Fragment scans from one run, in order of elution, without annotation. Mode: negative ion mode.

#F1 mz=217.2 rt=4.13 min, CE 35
110.6=185 126.3=206 128.3=304 132.3=195 152.3=532 153.0=76 156.2=999 157.4=163 166.5=326 170.1=282 171.4=369 172.3=195 176.4=597 176.8=261 189.4=391 196.5=695 197.3=217 217.6=228

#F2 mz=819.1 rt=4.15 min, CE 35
302.6=409 354.3=999 364.8=613 366.5=818 396.5=590 442.4=681 444.3=409 452.3=500 456.5=477 474.6=568 542.8=409 544.5=386 558.5=409 592.8=454 594.5=454 618.6=409 738.6=386 818.8=931

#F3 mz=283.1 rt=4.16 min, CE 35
166.3=266 170.4=287 177.5=255 178.2=436 181.2=191 186.4=181 198.2=340 198.5=319 202.5=266 214.3=319 216.4=223 218.1=245 222.5=999 231.8=202 242.5=489 254.5=393 262.4=829 283.4=372

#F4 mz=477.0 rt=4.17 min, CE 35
220.2=259 307.1=301 312.4=433 330.4=337 332.5=710 336.5=325 342.5=289 350.3=289 352.4=295 356.4=349 368.4=367 372.4=548 376.4=620 388.3=301 396.5=668 416.4=578 436.4=999 456.5=927

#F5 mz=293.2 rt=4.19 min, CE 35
112.3=142 144.5=60 160.2=75 184.2=402 191.7=127 192.6=738 204.4=186 219.9=134 220.7=216 228.7=60 232.5=209 235.4=298 242.3=164 248.5=999 252.2=82 252.8=164 272.5=470 274.2=909

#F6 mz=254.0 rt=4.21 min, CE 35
109.5=523 121.3=428 122.5=975 136.2=476 147.3=333 156.1=190 163.3=404 186.9=285 205.5=666 207.3=333 208.4=999 209.3=452 210.0=333 212.8=143 213.5=333 213.9=238 215.5=285 233.2=927

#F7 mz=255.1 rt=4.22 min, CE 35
104.4=156 124.3=175 142.4=162 150.4=175 152.2=162 166.3=283 168.6=144 170.3=999 186.4=193 190.4=144 194.3=680 204.2=235 210.6=223 214.3=818 216.5=241 234.4=993 236.3=247 255.5=271

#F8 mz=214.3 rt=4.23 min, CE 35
155.4=999 156.3=53 156.6=36 157.4=39

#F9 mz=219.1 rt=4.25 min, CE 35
154.3=175 156.3=101 170.5=39 171.5=117 172.4=999 178.5=30 198.4=89

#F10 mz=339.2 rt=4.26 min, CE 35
152.5=109 162.5=647 190.4=140 194.1=145 214.3=202 226.4=119 230.4=103 232.4=259 235.1=129 250.4=83 254.5=295 270.2=238 278.5=129 294.4=93 298.3=730 318.5=999 323.8=228 339.6=192

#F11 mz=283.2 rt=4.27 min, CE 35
132.1=128 164.2=229 170.3=165 178.4=614 179.2=147 194.3=890 196.4=138 198.4=669 202.6=165 216.6=999 218.3=165 222.4=605 236.8=220 238.5=514 242.4=898 254.4=559 262.2=926 264.6=349

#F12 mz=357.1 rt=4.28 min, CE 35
162.5=639 178.0=63 192.5=999 193.1=45 193.6=243 194.3=225 274.3=216 290.1=72 299.8=216 316.4=126 316.8=243

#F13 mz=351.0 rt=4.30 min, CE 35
154.4=60 170.3=102 177.6=60 184.5=156 198.5=72 206.3=185 218.2=144 222.6=90 226.3=329 246.2=162 266.4=84 282.0=60 290.5=126 302.4=239 304.9=162 310.4=610 330.5=999 332.3=150

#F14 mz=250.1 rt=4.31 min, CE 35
155.2=67 204.2=95 213.5=999 214.5=67 221.1=38 250.4=148

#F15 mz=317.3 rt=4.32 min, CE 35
152.0=98 172.2=304 192.4=250 193.0=87 197.9=76 210.2=163 212.2=43 238.2=33 247.9=130 256.2=359 266.2=65 270.6=999 274.0=33 276.4=337 296.5=478 298.5=130

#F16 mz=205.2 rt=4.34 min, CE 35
116.4=500 120.6=642 132.3=89 140.0=71 142.3=89 144.3=232 154.7=161 158.2=89 164.3=482 165.0=375 176.7=286 184.4=999 205.2=518

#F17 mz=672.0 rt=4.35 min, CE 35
308.4=451 327.8=512 330.5=426 334.6=414 340.5=658 354.4=390 393.5=341 394.5=402 403.3=341 459.4=366 531.5=585 575.5=353 591.5=548 611.8=719 631.7=439 651.7=646 653.7=414 671.7=999

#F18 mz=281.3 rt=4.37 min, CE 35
166.4=367 172.1=126 176.4=357 192.2=151 196.5=642 204.3=256 212.4=201 216.2=582 220.3=266 230.5=110 232.4=412 234.1=141 234.5=176 240.4=95 240.8=146 252.5=256 260.5=999 281.6=357

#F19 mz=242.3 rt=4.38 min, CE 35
116.1=65 133.1=41 153.6=61 161.2=57 180.5=999 197.5=122 222.2=33

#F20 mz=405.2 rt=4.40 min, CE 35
171.4=139 185.5=152 240.6=70 254.5=103 298.6=54 300.6=109 320.4=93 324.3=103 336.4=52 340.4=147 344.4=181 356.7=88 358.6=999 359.4=59 364.5=256 384.5=207 386.5=75 389.6=101

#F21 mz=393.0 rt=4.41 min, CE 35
156.6=110 171.4=190 172.5=124 173.5=171 192.5=94 266.4=121 268.4=121 304.4=309 306.5=196 308.4=119 312.5=530 324.6=276 332.4=855 348.6=97 352.4=808 356.7=135 372.4=999 374.4=157

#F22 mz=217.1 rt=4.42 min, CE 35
104.2=118 109.9=277 112.4=227 128.3=151 132.8=118 148.3=202 152.4=437 155.3=101 156.3=697 157.2=34 170.3=176 172.5=101 176.2=126 184.4=118 188.3=168 196.4=999 198.6=202 217.3=445

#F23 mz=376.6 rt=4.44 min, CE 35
178.5=34 228.5=66 252.5=40 272.4=39 273.9=44 288.4=30 292.3=72 308.4=36 310.4=31 316.4=346 328.3=81 330.4=40 336.4=220 348.8=27 356.4=395 358.4=76 360.6=52 376.4=999

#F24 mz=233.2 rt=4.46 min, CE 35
172.5=84 186.3=271 187.0=49 196.1=84 204.3=59 212.7=113 214.2=999

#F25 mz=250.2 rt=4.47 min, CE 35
213.4=999

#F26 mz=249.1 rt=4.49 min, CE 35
100.1=60 116.4=104 130.1=201 136.4=104 144.3=104 160.2=164 164.3=618 180.1=134 180.8=112 184.5=119 188.5=209 198.7=82 200.4=119 208.5=306 228.4=999

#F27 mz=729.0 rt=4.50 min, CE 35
298.1=250 464.4=284 482.6=238 502.5=380 504.4=465 522.4=426 542.6=295 544.4=278 564.6=233 588.6=449 602.7=244 608.6=261 628.6=261 648.7=369 668.6=392 688.7=551 708.7=505 728.6=999

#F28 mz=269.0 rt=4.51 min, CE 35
100.3=101 116.3=172 124.3=303 154.4=111 164.3=696 180.3=151 182.2=111 184.3=131 186.7=131 188.6=414 208.5=313 220.3=393 224.3=817 228.2=747 240.7=192 248.3=999 250.1=151 250.6=404

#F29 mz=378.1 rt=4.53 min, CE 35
118.3=999 120.2=240 135.5=189 161.5=137 162.4=326 176.3=114 186.2=137 204.5=109 213.4=103 257.4=126 271.2=131 297.4=463 309.5=194 313.4=297 317.3=320 337.5=525 357.4=463 359.4=194

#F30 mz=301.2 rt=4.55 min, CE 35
126.3=73 132.2=100 156.4=116 164.6=220 194.4=150 196.3=455 198.4=224 200.6=208 214.4=139 216.5=999 220.3=62 232.3=401 236.3=181 240.4=536 254.6=166 260.4=359 280.2=459 284.5=96

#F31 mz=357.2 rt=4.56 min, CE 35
150.3=113 162.4=367 163.2=52 164.4=187 178.4=176 192.5=337 193.4=999 194.3=32 299.5=138 316.4=31 336.5=31

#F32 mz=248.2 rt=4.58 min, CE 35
133.4=158 159.2=303 161.4=315 163.2=565 168.1=552 171.6=552 174.3=210 177.2=303 180.3=315 183.6=513 187.3=579 201.7=697 203.5=224 207.3=999 219.5=526 227.4=539 248.3=171 248.5=250

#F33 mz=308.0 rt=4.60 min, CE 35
134.2=463 163.1=492 167.2=318 200.3=608 203.3=478 205.7=565 207.4=449 215.5=405 219.4=289 221.1=246 227.4=391 247.2=637 249.1=231 249.5=347 259.2=318 263.5=420 267.4=999 287.3=709

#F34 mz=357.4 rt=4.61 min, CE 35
162.4=498 164.5=124 165.2=55 192.3=999 193.5=848 299.4=134 357.5=429

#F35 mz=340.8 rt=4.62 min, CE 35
169.7=97 194.4=35 196.6=129 216.4=152 232.5=44 236.3=216 238.4=302 254.7=71 256.3=48 260.3=37 276.5=37 280.5=184 294.5=212 296.4=76 300.4=228 320.4=315 322.7=34 340.5=999

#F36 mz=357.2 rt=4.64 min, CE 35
162.4=392 164.2=126 192.4=471 193.3=999 242.1=78 307.6=183 310.4=89 316.6=115

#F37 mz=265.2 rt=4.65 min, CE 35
109.3=271 110.3=284 112.4=144 122.3=267 136.3=173 152.3=99 176.2=78 178.3=140 194.4=152 196.4=127 204.3=341 216.2=506 218.0=119 220.4=136 224.3=296 236.3=140 244.4=999 265.4=218

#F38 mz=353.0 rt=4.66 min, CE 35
170.4=69 176.3=73 180.2=69 186.7=83 196.2=92 204.3=55 228.1=147 248.6=73 266.4=83 268.0=78 274.2=69 284.4=73 292.5=271 304.4=197 308.8=69 312.5=477 332.5=999 334.4=165

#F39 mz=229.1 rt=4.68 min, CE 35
102.5=318 137.0=30 138.3=121 140.3=136 142.2=76 144.3=227 148.5=166 152.1=121 160.5=379 164.3=379 166.3=242 180.3=999 182.5=227 185.1=91 188.4=379 208.2=727 208.6=575 210.7=379

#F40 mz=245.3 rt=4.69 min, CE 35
104.4=40 122.4=53 124.5=40 136.4=320 140.3=53 152.4=53 156.3=240 176.6=40 178.6=173 180.4=999 181.1=107 184.4=226 198.4=985 204.3=799 216.2=266 224.3=360

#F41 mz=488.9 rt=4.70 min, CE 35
282.5=988 302.5=231 304.4=337 318.4=296 340.3=248 342.3=390 344.5=509 348.5=284 360.5=248 364.5=491 368.4=444 382.4=308 384.4=219 388.3=319 408.3=674 428.4=692 448.3=331 468.4=999

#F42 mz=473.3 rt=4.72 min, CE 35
308.6=559 328.6=999

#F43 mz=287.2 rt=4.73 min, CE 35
112.3=117 116.4=249 130.4=41 132.4=999 152.2=61 178.3=41 180.3=38 182.2=104 195.9=46 202.6=127 216.2=51 226.4=173 232.3=768 238.5=66 240.0=41 240.5=201 246.5=51 266.5=224

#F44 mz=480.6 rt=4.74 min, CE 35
213.5=40 254.7=999 282.7=766 298.3=35 304.2=76 316.4=109 336.5=82 340.4=67 342.2=37 356.4=84 376.4=37 394.3=34 400.5=67 416.4=39 420.3=76 440.4=82 460.5=82 480.5=356

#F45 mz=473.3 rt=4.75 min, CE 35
204.6=634 442.6=408 456.7=999

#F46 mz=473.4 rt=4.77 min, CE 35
472.7=999

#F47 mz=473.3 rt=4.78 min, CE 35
204.5=999 456.5=856

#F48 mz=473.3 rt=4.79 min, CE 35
327.8=999

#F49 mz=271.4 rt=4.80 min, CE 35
109.3=88 110.4=124 162.2=186 177.6=212 181.4=106 182.4=115 196.5=415 197.3=177 198.6=654 208.1=212 211.3=389 224.6=866 225.5=212 232.0=88 234.6=194 252.5=221 268.6=230 271.3=999

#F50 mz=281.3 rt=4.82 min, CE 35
112.3=143 128.4=243 144.4=457 164.6=143 173.4=200 177.2=228 192.4=457 194.5=243 196.4=300 200.2=785 204.2=300 216.3=257 220.3=457 230.4=300 234.2=200 240.5=999 252.3=457 260.4=157

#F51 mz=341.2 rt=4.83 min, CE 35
140.4=95 192.5=132 196.3=487 216.3=370 228.8=106 232.4=143 236.4=804 238.4=762 252.6=122 254.3=106 278.5=127 280.4=999 294.6=312 300.4=978 301.2=132 302.1=106 312.8=127 320.4=942

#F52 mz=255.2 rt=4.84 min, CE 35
104.2=755 116.3=268 128.2=268 130.4=292 132.3=365 142.1=658 144.4=98 146.5=365 152.3=390 154.5=98 156.5=292 166.6=439 170.4=999 174.5=268 194.3=439 206.0=98 214.0=73 214.5=780

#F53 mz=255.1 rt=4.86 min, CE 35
116.2=123 132.4=115 142.4=491 150.6=123 158.1=246 166.3=344 170.3=999 172.4=172 174.6=74 186.2=246 190.3=66 194.4=426 195.0=33 206.2=82 210.6=74 214.3=827 234.3=532 255.3=197

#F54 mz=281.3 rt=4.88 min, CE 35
132.5=126 150.3=187 154.4=110 156.2=143 156.6=93 172.4=110 176.3=187 192.6=115 196.3=170 196.9=231 202.6=115 216.3=165 220.4=313 232.2=258 234.4=241 240.1=148 240.5=181 260.4=999

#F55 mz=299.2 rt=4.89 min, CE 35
136.1=43 154.3=208 155.0=32 196.3=240 234.8=43 238.5=999 252.8=80 278.4=358

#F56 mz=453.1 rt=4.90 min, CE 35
255.6=636 306.3=288 308.5=525 316.4=273 326.4=379 328.4=830 332.4=280 346.4=288 348.4=194 352.4=355 364.5=194 368.4=241 372.5=454 384.4=249 388.4=292 392.5=916 412.4=861 432.4=999

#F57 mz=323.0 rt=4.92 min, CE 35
178.2=220 192.3=154 192.7=267 198.4=660 210.6=173 214.2=107 216.3=182 218.4=483 220.4=217 230.4=141 238.5=223 242.4=258 254.5=160 262.5=267 274.2=94 278.5=148 282.4=634 302.4=999

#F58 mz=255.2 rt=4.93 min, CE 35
128.3=381 142.4=222 150.4=222 152.6=143 158.3=159 163.3=238 164.3=412 166.4=587 170.3=682 182.4=381 186.1=222 190.3=365 190.6=397 195.1=999 206.5=174 210.6=571 234.2=476 255.6=333

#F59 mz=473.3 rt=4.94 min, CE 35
155.2=146 171.5=708 173.0=50 266.4=108 298.6=999 304.5=229 328.5=308 342.2=62 366.6=121 388.9=50 412.4=75 432.4=83 452.5=183

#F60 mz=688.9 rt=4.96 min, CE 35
298.5=264 332.2=198 346.5=320 360.1=198 368.3=462 384.4=198 394.2=302 404.4=368 412.7=198 436.7=226 444.5=264 462.5=207 472.6=292 473.8=999 608.7=330 648.6=217 668.7=452 688.7=707

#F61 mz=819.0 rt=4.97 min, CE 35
302.4=210 306.6=218 324.1=336 374.6=143 462.3=176 464.5=134 466.5=134 472.7=999 474.3=143 486.5=151 488.4=134 528.4=126 550.6=302 560.7=151 640.9=160 738.7=277 778.6=134 818.8=210

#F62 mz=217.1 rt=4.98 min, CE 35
104.3=176 110.3=77 112.2=472 128.0=242 132.3=351 134.9=44 136.3=88 140.9=110 146.6=417 148.5=187 152.3=362 156.3=856 166.4=176 168.3=99 176.4=999 189.4=110 196.3=615 198.5=297

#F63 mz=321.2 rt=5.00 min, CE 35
128.4=200 147.3=377 166.6=399 168.2=444 192.4=466 196.4=466 198.7=111 212.3=133 216.4=288 232.4=433 236.3=477 240.3=144 242.2=111 252.5=666 260.4=732 280.3=777 300.5=999 302.2=277

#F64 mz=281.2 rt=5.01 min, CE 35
118.2=92 128.3=118 156.5=123 172.2=96 176.1=83 192.4=228 194.2=184 196.3=184 200.8=75 212.4=245 216.3=316 220.4=412 232.2=162 234.5=75 236.7=110 240.3=364 260.4=999 281.6=232

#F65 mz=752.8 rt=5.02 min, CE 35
322.5=489 378.5=659 391.0=510 398.0=510 404.4=446 458.2=340 464.4=446 482.6=298 488.4=999 518.5=446 548.6=872 564.5=446 568.5=617 578.5=872 584.5=340 586.7=510 732.6=383 752.8=765

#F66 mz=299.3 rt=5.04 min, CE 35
154.2=652 194.2=100 196.3=999 196.9=153 238.5=876

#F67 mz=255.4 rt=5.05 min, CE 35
124.6=252 132.6=126 150.6=389 154.5=74 156.5=84 170.2=715 171.2=189 174.3=116 183.3=84 185.8=105 190.2=210 194.3=473 206.3=168 210.5=567 214.4=999 215.1=74 234.5=515 255.6=589

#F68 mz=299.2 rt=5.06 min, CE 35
154.5=525 196.3=392 238.4=999

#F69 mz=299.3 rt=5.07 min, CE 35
154.2=233 155.0=48 196.5=445 238.3=459 239.1=27 252.0=17 299.6=999

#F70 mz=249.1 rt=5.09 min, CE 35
160.2=61 164.3=615 180.3=115 182.5=100 188.3=92 191.3=169 202.7=92 204.3=277 208.3=61 219.9=108 228.4=999 230.6=115

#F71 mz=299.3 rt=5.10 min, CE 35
154.2=999 196.4=255 299.5=634

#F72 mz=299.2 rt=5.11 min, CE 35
154.2=163 155.1=34 196.3=999 238.5=286 278.4=129 299.5=774

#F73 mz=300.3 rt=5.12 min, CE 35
155.1=64 196.9=34 197.5=312 300.6=999

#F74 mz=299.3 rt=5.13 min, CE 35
154.2=458 155.0=67 196.3=608 196.8=275 199.0=50 238.4=999 270.2=50 299.7=366

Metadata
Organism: Mus musculus
Instrument: ABI Sciex 5500 QTrap
Genotype: wild type
Time: embryonic day 18.5
Method: EMS with IDA, negative mode, C18
Material: embryonic eye lens
Sample: chromatography: Reversed phase; Thermo Accucore C18 (100 x 4.6mm, 2um); sample source: Eye lens tissue
Dataset: Deficiency in glutathione peroxidase 4 (GPX4) results in abnormal lens development and newborn cataract
